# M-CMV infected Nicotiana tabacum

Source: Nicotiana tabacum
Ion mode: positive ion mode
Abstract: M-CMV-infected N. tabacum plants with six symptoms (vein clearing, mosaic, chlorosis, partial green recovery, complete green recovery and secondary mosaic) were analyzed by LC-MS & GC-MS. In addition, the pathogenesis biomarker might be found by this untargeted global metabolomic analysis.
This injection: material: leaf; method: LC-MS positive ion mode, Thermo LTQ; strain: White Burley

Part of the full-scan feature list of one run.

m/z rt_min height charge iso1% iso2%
371.2 0.54 2.3e4 1 37 -
576.1 0.54 2.3e4 - - -
735.0 0.54 2.3e4 - - -
510.6 0.54 2.2e4 - - -
509.9 0.54 2.1e4 - - -
554.5 0.54 2.1e4 - - -
225.0 0.54 2.0e4 - - -
719.9 0.54 2.0e4 - - -
805.2 0.54 2.0e4 - - -
597.4 0.54 1.9e4 - - -
355.7 0.54 1.9e4 - - -
603.4 0.54 1.9e4 - - -
628.2 0.54 1.9e4 - - -
612.3 0.54 1.8e4 - - -
530.0 0.54 1.7e4 - - -
822.3 0.54 1.7e4 - - -
733.1 0.54 1.7e4 - - -
480.4 0.54 1.6e4 - - -
891.8 0.54 1.6e4 - - -
487.2 0.54 1.5e4 - - -
889.1 0.54 1.5e4 - - -
354.3 0.54 1.5e4 - - -
820.0 0.54 1.5e4 - - -
500.1 0.54 1.4e4 - - -
752.4 0.54 1.3e4 - - -
799.9 0.54 1.3e4 - - -
626.4 0.54 1.2e4 - - -
568.9 0.54 1.2e4 - - -
257.0 0.54 1.2e4 - - -
157.8 0.54 1.2e4 - - -
950.8 0.54 1.0e4 - - -
740.7 0.54 1.0e4 - - -
293.6 0.54 9.8e3 - - -
177.9 0.55 5.4e4 - - -
192.9 0.55 5.2e4 - - -
183.0 0.55 5.1e4 - - -
262.2 0.55 5.0e4 - - -
280.4 0.55 3.7e4 - - -
546.9 0.55 3.3e4 1 55 -
484.3 0.55 3.1e4 - - -
